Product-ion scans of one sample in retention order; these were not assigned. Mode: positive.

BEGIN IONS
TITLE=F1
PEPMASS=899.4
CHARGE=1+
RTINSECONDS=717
109.2 8
116.3 8
119.4 7
121.0 8
173.5 13
173.5 13
173.5 100
173.6 19
174.3 16
184.3 20
210.1 11
211.4 9
276.5 11
278.0 11
285.6 10
292.9 10
311.6 16
313.6 54
314.6 18
369.7 13
465.8 26
514.9 20
583.0 12
656.1 18
673.2 68
674.2 97
899.4 22
899.5 15
END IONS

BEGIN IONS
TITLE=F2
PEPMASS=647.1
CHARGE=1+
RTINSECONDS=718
78.5 2
84.2 2
86.4 2
91.6 3
103.9 2
106.2 2
128.2 5
138.2 5
139.2 14
156.3 30
173.5 20
173.5 9
174.3 17
175.3 3
190.1 3
230.4 19
311.6 49
312.6 10
441.2 3
466.8 100
467.8 33
END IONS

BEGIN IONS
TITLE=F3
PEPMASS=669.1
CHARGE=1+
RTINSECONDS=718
82.7 2
92.7 2
99.6 2
109.2 3
131.1 2
141.1 2
173.5 18
184.3 4
196.3 5
240.5 2
249.1 2
277.8 2
295.5 2
382.8 2
414.6 6
495.8 18
496.8 3
497.9 7
638.2 2
669.1 100
END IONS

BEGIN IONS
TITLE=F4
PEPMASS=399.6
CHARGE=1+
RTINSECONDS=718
75.4 4
75.8 4
77.2 4
99.3 4
106.1 5
109.2 5
146.8 5
146.9 7
151.5 4
173.5 7
184.2 5
223.4 13
270.3 5
276.3 4
296.6 16
335.6 50
336.6 8
347.0 4
352.5 4
358.6 6
359.4 6
399.6 6
399.6 6
399.6 100
399.7 21
END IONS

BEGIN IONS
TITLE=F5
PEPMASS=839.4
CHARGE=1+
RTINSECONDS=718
95.2 6
97.2 3
109.2 5
121.2 3
123.2 2
135.3 3
173.5 3
191.2 3
239.5 7
245.4 2
247.5 4
265.5 6
266.5 2
313.6 100
314.6 32
339.6 73
340.6 25
357.7 2
465.7 4
466.7 3
491.8 2
509.8 2
539.8 16
540.8 7
565.9 8
566.9 4
578.1 60
579.1 54
END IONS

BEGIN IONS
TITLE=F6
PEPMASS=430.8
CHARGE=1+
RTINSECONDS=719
109.2 1
153.2 1
173.5 4
311.6 100
311.6 1
312.6 18
430.8 51
END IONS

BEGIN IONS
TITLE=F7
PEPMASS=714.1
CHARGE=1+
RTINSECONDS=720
95.0 1
97.1 1
137.2 2
154.8 1
173.5 4
173.5 3
178.1 1
228.2 1
243.8 1
293.5 2
313.6 1
322.2 1
336.8 1
443.6 8
444.6 3
511.8 17
512.8 6
551.9 1
552.9 1
714.0 1
714.1 100
714.3 3
END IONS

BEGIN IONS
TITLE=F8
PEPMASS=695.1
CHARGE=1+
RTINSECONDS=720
95.2 9
125.2 6
169.9 4
171.3 6
173.5 7
173.5 25
178.9 4
189.3 12
196.2 4
213.3 10
218.8 5
225.4 16
227.4 12
245.4 45
253.5 11
261.4 6
311.6 19
312.6 11
327.6 33
328.6 7
472.0 5
496.8 4
497.8 100
498.8 40
END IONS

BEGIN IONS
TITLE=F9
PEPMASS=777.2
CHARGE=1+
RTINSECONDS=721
133.2 3
173.5 26
184.3 10
203.9 3
211.8 3
218.1 3
219.7 3
220.4 45
221.4 4
238.4 5
284.3 4
294.5 6
312.5 20
313.5 6
313.6 23
314.6 6
323.2 4
327.5 4
388.4 4
399.0 4
520.7 6
551.0 100
552.0 44
592.1 4
595.6 5
684.9 4
777.2 16
777.3 6
END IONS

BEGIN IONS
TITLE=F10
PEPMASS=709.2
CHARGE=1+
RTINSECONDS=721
97.2 11
104.9 2
109.2 6
125.2 17
173.5 22
189.3 13
203.3 17
217.4 7
227.4 20
234.1 2
234.8 2
235.4 6
245.4 7
259.4 79
260.4 10
271.5 27
309.5 7
327.6 99
328.6 21
478.9 2
480.8 3
497.8 5
511.9 100
512.9 37
624.0 2
709.1 3
END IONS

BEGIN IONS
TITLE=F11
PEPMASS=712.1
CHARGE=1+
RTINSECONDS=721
95.2 1
109.2 1
121.2 2
137.2 35
138.2 2
173.5 3
173.5 2
203.3 1
221.3 2
243.3 1
259.4 1
260.4 1
291.5 2
313.6 2
325.6 1
415.7 3
415.7 11
416.7 4
433.7 3
434.7 1
443.6 11
444.6 2
509.8 18
510.8 5
549.9 1
549.9 1
712.1 100
712.2 39
END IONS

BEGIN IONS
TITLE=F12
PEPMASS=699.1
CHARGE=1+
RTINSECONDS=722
81.2 8
83.2 5
85.1 14
91.1 10
95.2 12
97.1 7
97.2 8
109.2 7
121.2 16
127.2 9
135.3 15
137.2 11
145.2 12
149.3 8
163.2 11
247.5 41
248.5 9
265.5 92
266.5 19
283.5 10
339.6 100
340.6 23
357.7 98
358.7 30
416.7 4
511.8 3
699.1 5
699.2 18
END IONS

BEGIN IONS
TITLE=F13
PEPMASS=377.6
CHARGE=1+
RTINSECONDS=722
67.1 23
69.1 44
71.2 38
81.2 51
83.2 49
95.2 51
97.2 46
109.2 34
111.2 24
123.2 29
133.2 23
245.5 68
263.5 81
295.6 20
299.6 29
377.6 100
END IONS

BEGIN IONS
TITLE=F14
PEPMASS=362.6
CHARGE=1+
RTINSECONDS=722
83.2 44
97.2 32
107.2 12
111.2 32
125.2 53
139.2 25
143.2 19
146.8 5
146.9 3
146.9 3
150.9 3
153.2 11
157.2 16
157.3 10
171.3 19
181.9 3
185.3 27
189.3 100
203.3 100
272.2 3
275.2 3
331.5 23
344.7 4
345.6 11
362.7 4
362.7 17
END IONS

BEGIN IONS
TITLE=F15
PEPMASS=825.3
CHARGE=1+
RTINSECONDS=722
97.2 2
107.2 4
125.2 4
135.2 4
142.3 4
152.3 3
153.2 4
170.3 49
171.3 5
188.3 2
189.3 3
227.4 2
244.4 19
245.4 3
313.6 44
314.6 12
482.9 100
483.9 52
500.9 4
501.9 4
564.0 6
565.0 3
825.3 1
END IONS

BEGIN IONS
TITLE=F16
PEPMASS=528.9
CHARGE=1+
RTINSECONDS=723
71.2 23
73.1 7
85.2 19
87.1 6
89.1 100
111.1 4
117.2 6
133.2 69
141.3 7
173.5 20
177.3 21
199.2 4
221.4 7
229.4 15
233.2 4
273.5 9
327.5 7
371.6 16
423.8 4
437.6 9
466.3 3
477.8 4
493.8 7
494.8 5
511.9 59
512.9 28
528.8 7
528.9 38
END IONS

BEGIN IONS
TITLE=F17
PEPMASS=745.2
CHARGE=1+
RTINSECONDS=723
97.2 12
125.2 13
137.2 3
173.5 10
173.5 7
189.3 14
194.9 3
203.3 31
217.4 7
227.4 13
235.4 13
259.4 93
260.4 15
309.5 12
313.6 8
330.1 3
345.6 17
363.6 100
364.6 32
479.8 3
493.8 9
494.8 4
511.9 4
529.9 13
530.9 4
547.9 81
548.9 36
745.2 4
END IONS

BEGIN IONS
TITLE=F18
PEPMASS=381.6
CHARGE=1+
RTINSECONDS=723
67.1 5
69.1 11
81.2 8
83.0 2
83.2 10
95.2 10
96.0 3
97.2 12
109.2 4
121.2 5
123.2 5
133.2 5
171.1 2
173.5 16
218.2 3
245.5 5
327.6 8
334.7 3
354.9 3
359.4 27
363.6 10
365.7 3
381.6 21
381.6 100
381.7 4
END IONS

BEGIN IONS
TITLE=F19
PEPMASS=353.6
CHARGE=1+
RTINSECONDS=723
67.1 14
95.2 34
109.2 12
121.2 18
131.2 12
146.8 6
146.8 5
146.9 5
149.2 30
179.3 15
243.4 17
259.4 100
271.4 17
275.5 30
287.4 17
298.9 5
303.5 16
305.5 29
323.5 18
353.6 13
END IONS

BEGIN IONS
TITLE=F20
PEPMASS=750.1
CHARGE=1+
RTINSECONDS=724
96.0 1
101.6 1
111.9 1
112.0 1
149.1 2
158.6 2
162.3 2
173.5 7
173.5 16
191.3 2
197.2 2
226.4 2
243.3 3
311.6 7
433.4 2
443.6 15
444.6 5
485.2 2
511.8 34
512.8 8
523.9 4
524.9 3
551.9 2
553.9 6
714.1 90
714.2 4
715.1 47
750.1 100
END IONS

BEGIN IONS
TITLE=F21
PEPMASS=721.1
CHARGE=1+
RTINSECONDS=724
95.2 8
99.9 6
141.2 11
155.2 100
156.2 7
167.3 6
173.5 7
173.5 47
173.6 10
184.3 8
217.1 5
241.3 20
277.5 6
287.4 10
303.6 6
311.6 7
325.6 9
327.5 6
345.0 6
363.2 6
418.5 6
523.9 34
524.9 16
543.7 6
721.1 6
END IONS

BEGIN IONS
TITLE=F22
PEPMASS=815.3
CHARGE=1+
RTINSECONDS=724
95.2 2
97.1 2
97.2 1
115.2 1
125.2 3
143.2 19
151.1 1
161.2 5
173.5 11
177.0 1
184.3 1
199.3 20
217.3 55
218.3 6
239.5 3
247.5 2
313.6 100
314.6 28
356.4 2
455.8 89
456.8 35
467.8 2
473.8 2
509.8 2
514.5 2
780.2 2
815.3 3
END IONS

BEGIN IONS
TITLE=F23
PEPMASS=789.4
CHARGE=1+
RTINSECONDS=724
124.8 3
126.0 3
128.3 100
129.3 6
142.3 17
142.9 3
143.3 4
146.8 5
146.9 4
146.9 4
172.0 3
173.5 4
178.9 3
178.9 3
267.1 4
277.4 3
281.8 4
313.6 16
314.6 5
327.9 4
370.6 4
481.9 4
622.6 4
627.2 9
628.2 5
680.7 5
699.3 4
789.4 89
END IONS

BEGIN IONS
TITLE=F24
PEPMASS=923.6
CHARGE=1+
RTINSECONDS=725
94.3 3
108.1 4
116.3 3
119.6 3
128.1 3
129.1 4
130.9 4
136.2 100
137.3 12
151.6 4
151.6 4
161.7 4
171.3 4
173.5 10
173.5 50
192.0 4
196.4 5
246.6 4
306.1 5
312.3 6
329.6 6
919.0 6
923.6 25
END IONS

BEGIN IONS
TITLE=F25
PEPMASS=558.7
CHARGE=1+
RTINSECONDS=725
73.1 7
91.1 11
114.2 20
173.5 20
223.3 26
225.3 12
227.2 17
229.2 8
262.4 13
279.4 29
280.4 40
285.3 31
299.4 21
301.3 14
355.4 40
356.4 15
357.4 79
358.4 35
359.4 100
360.4 33
371.5 19
372.5 9
415.4 11
416.5 9
419.4 10
489.5 9
558.9 13
559.0 10
END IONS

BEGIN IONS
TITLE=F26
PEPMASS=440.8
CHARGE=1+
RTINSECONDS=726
71.2 14
81.2 4
85.2 20
89.1 100
103.0 2
114.2 4
117.2 4
130.2 4
131.1 2
133.2 46
142.2 5
146.9 5
146.9 3
173.5 6
174.2 17
177.3 23
179.1 3
195.3 4
229.4 14
238.9 3
239.4 11
283.5 28
423.8 94
424.8 14
440.8 5
END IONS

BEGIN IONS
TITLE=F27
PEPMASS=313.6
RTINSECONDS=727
60.1 5
67.1 7
69.1 4
71.2 16
81.2 7
83.2 3
85.2 9
95.2 12
97.2 5
109.2 8
128.5 3
155.0 3
173.5 6
173.5 8
189.1 3
199.2 2
281.5 3
295.9 3
310.4 3
313.5 33
313.6 73
313.7 100
END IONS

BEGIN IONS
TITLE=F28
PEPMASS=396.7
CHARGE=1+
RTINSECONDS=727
71.2 19
78.0 3
83.2 7
85.2 21
89.1 100
109.2 6
130.2 7
132.0 3
133.2 56
173.5 11
173.5 24
173.6 6
177.3 9
183.0 3
195.3 7
229.4 7
239.4 38
240.4 6
269.1 3
273.5 5
379.7 68
380.7 17
396.7 6
396.8 4
END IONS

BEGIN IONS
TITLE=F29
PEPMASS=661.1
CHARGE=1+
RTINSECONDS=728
97.2 4
107.2 6
125.2 6
135.2 5
142.3 5
152.3 5
153.2 6
170.3 62
171.3 6
173.5 3
188.3 3
189.3 4
227.4 3
244.4 19
311.6 47
312.6 9
480.8 100
481.8 31
498.9 2
END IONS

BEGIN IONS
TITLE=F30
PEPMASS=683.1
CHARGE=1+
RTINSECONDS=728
173.5 2
210.3 6
311.6 1
428.6 5
495.8 15
496.8 5
520.9 1
683.1 100
END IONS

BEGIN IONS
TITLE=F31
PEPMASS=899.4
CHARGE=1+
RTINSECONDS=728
107.2 6
145.2 9
146.8 6
153.0 3
163.3 17
173.3 8
181.3 13
191.3 15
209.3 10
227.4 10
265.4 34
266.4 10
283.4 69
284.4 20
301.5 51
302.5 12
304.2 3
313.6 96
314.6 43
521.9 57
522.9 51
539.9 97
540.9 100
648.9 3
673.2 7
674.2 7
695.2 3
705.1 4
END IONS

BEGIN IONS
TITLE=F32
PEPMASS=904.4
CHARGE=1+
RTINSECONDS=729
120.4 7
120.4 6
123.2 8
146.9 9
162.8 7
173.5 8
173.5 9
173.5 22
173.5 60
173.6 8
173.6 6
196.6 7
218.3 8
235.4 10
246.3 8
305.3 8
313.6 23
314.6 14
393.7 9
395.8 10
451.8 9
461.2 9
502.5 9
647.9 10
660.0 11
661.0 17
664.2 9
904.4 100
END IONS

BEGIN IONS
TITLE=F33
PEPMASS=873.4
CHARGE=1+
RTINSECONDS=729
95.2 4
109.2 12
146.2 2
155.3 11
167.9 2
173.3 20
173.5 7
174.3 3
212.0 2
229.4 8
239.5 2
257.4 10
259.4 2
275.4 69
276.4 13
301.3 2
313.6 100
314.6 38
389.6 2
465.4 2
467.8 2
495.9 11
496.9 9
513.9 57
514.9 47
778.7 2
838.3 3
873.5 3
END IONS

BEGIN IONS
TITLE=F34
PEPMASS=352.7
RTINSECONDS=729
67.1 15
69.1 30
71.2 22
81.1 4
81.2 19
83.2 18
85.2 25
89.1 100
95.2 24
109.2 18
133.2 43
135.3 20
153.3 50
167.2 5
173.5 27
195.3 53
279.5 42
282.8 5
335.6 72
342.1 5
END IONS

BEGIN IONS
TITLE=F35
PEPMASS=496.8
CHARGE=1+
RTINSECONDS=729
85.2 3
86.2 9
89.1 11
97.2 2
104.2 66
109.2 5
125.1 2
125.2 3
133.2 11
146.8 3
146.9 2
173.5 3
177.3 3
184.3 100
185.3 4
197.4 6
202.8 2
283.5 25
299.6 7
313.6 4
461.7 3
461.8 2
478.8 11
479.8 3
496.8 60
496.9 3
496.9 2
END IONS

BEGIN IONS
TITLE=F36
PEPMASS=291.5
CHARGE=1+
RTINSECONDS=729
57.1 51
71.2 37
73.1 4
83.2 4
85.2 30
89.1 100
107.2 5
130.2 10
133.2 19
141.4 3
151.2 46
170.0 3
173.5 32
173.5 6
195.9 3
251.3 5
291.5 3
291.5 4
291.5 4
END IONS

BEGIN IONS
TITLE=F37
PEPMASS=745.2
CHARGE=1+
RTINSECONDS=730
97.2 17
125.2 21
137.2 8
153.2 10
171.3 11
173.5 51
173.6 9
203.3 29
217.4 12
227.4 21
259.4 100
260.4 17
261.9 7
309.6 13
313.6 10
345.6 9
363.6 80
364.6 29
382.1 7
424.1 6
483.8 10
493.8 7
529.9 14
547.9 92
548.9 26
609.6 7
638.6 7
745.2 11
END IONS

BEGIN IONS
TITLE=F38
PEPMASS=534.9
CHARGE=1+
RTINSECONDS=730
81.2 16
85.1 2
91.1 2
95.2 17
109.2 17
121.2 12
123.2 13
163.3 10
165.3 10
173.5 11
175.3 9
245.5 65
246.5 18
263.5 100
264.5 25
337.6 44
338.6 16
355.6 16
534.8 3
534.9 4
END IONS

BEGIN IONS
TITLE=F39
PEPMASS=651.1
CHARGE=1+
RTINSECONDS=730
81.9 2
83.2 3
95.2 5
100.0 2
121.2 3
125.2 6
135.3 3
143.2 18
161.2 6
173.5 19
184.3 8
199.3 22
217.3 62
218.3 6
237.5 3
269.0 2
311.6 100
312.6 22
344.8 2
389.6 3
442.4 2
453.8 79
454.8 23
555.4 2
651.1 2
END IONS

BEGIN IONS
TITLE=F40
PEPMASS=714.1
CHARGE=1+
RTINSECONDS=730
81.2 1
93.9 1
95.2 4
102.0 1
109.2 3
111.4 1
137.2 2
145.5 1
146.9 1
173.5 2
205.3 2
215.3 3
243.3 1
271.5 1
313.6 12
387.8 1
416.7 1
443.6 9
444.6 3
453.8 2
453.8 8
485.6 1
500.5 1
511.8 17
512.8 7
714.1 100
714.2 2
714.3 2
END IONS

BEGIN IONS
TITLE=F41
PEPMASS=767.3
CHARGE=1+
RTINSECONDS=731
85.3 1
85.3 2
85.4 1
109.2 1
159.4 1
173.5 3
173.5 12
186.6 1
187.2 1
199.9 1
204.7 1
274.5 14
275.5 2
292.5 2
313.6 15
314.6 3
321.3 1
348.6 3
366.6 8
436.7 1
503.5 1
511.8 1
533.8 1
605.1 76
606.1 37
646.4 1
679.0 1
767.3 100
END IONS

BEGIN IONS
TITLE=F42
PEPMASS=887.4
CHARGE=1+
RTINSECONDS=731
133.2 18
138.2 4
147.1 5
151.3 15
161.3 7
173.5 24
173.5 33
177.8 6
179.3 8
196.9 4
197.3 8
215.3 20
223.8 6
229.4 7
253.4 23
271.4 32
272.4 15
289.5 42
290.5 11
313.6 100
314.6 47
342.0 5
395.5 6
467.8 10
510.9 9
527.9 94
528.9 69
731.1 5
END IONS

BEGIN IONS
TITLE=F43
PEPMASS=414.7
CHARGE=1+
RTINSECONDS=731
82.2 1
83.2 2
84.2 1
95.2 2
97.2 2
109.2 2
114.2 2
115.5 2
133.4 1
136.2 70
137.2 2
173.5 5
173.5 4
207.3 2
333.5 2
396.6 1
414.7 100
414.8 4
END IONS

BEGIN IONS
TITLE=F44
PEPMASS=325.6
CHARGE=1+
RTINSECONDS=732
67.1 11
71.2 13
81.2 13
85.1 9
95.2 45
109.2 17
119.2 15
123.2 14
133.2 11
137.2 38
141.2 18
146.8 3
146.9 3
151.3 27
155.3 42
234.1 3
262.2 5
275.5 38
284.6 11
293.5 100
307.5 20
END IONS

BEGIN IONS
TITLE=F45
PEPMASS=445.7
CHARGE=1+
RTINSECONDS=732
126.7 2
148.6 1
150.3 1
166.4 1
167.3 1
173.5 12
173.5 3
180.9 1
185.3 5
189.2 2
198.0 1
224.7 1
270.5 1
301.4 4
312.6 2
333.5 12
334.5 2
342.5 2
362.2 1
372.9 1
377.3 1
388.2 1
430.5 1
445.7 100
445.7 3
445.8 9
445.8 2
445.9 4
END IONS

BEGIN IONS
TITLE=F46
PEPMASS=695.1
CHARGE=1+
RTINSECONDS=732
81.2 6
83.2 6
98.1 3
109.2 4
125.2 5
173.5 22
173.6 9
175.9 3
184.3 7
189.3 10
189.9 3
213.3 4
217.4 5
227.4 18
242.0 3
245.4 39
253.5 8
309.5 6
327.6 16
328.6 4
417.8 3
492.5 4
497.8 100
497.9 7
498.8 29
633.8 3
END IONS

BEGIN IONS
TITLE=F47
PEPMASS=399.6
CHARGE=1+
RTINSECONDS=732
83.2 10
95.0 4
95.2 5
96.9 4
99.1 8
101.2 19
125.1 5
129.4 4
143.2 12
173.5 10
173.5 45
199.3 100
200.3 4
271.4 5
296.6 4
299.5 69
300.5 6
309.3 4
359.6 11
399.6 5
399.6 19
399.7 23
399.8 29
END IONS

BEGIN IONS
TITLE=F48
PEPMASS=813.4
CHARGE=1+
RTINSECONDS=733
173.5 4
173.5 4
173.5 25
189.0 2
206.3 3
213.4 3
239.1 3
288.5 11
289.5 8
306.5 5
307.5 7
313.6 27
314.6 9
362.6 5
380.6 7
381.6 11
454.8 3
455.8 6
496.5 3
589.0 9
600.0 7
618.1 4
619.1 23
620.1 100
621.1 38
635.3 3
782.3 51
783.3 26
END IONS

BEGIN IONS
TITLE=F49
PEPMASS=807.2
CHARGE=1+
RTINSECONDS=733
97.2 4
100.1 4
108.0 4
112.7 3
113.8 4
122.3 5
148.4 6
155.2 82
156.2 10
156.9 5
172.8 6
173.5 6
173.5 7
173.5 11
173.5 57
178.7 5
241.3 26
311.6 12
313.6 20
327.5 11
413.7 7
463.9 6
550.8 8
661.0 12
752.5 6
807.2 10
807.3 100
END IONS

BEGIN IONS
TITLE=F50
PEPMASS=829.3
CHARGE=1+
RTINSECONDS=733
95.2 2
111.2 4
139.2 2
145.2 2
157.2 9
173.5 1
173.5 2
175.3 16
176.3 2
213.3 48
214.3 7
231.4 66
232.4 10
239.5 2
313.6 98
314.6 29
469.8 100
470.8 53
487.8 1
488.9 1
604.1 1
END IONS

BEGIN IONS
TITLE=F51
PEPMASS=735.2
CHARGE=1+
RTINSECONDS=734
98.1 3
107.2 10
121.2 15
135.3 12
163.3 17
173.3 13
173.5 35
181.3 12
191.3 16
209.3 12
222.9 3
227.4 11
265.4 33
283.4 73
284.4 13
301.5 46
311.6 95
312.6 23
491.9 5
519.8 4
519.9 68
520.9 24
537.9 5
537.9 100
538.9 45
735.1 8
735.2 4
735.3 4
END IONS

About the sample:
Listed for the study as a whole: Synechococcus, environmental samples
MS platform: Orbitrap ID-X
Extract: PPL solid-phase extraction
Material: algal extract
Method: Orbitrap ID-X, positive mode, MS2
Title: DOM Interlab-LCMS 2021 - lab13
Keywords: DOM, Interlab study
Repository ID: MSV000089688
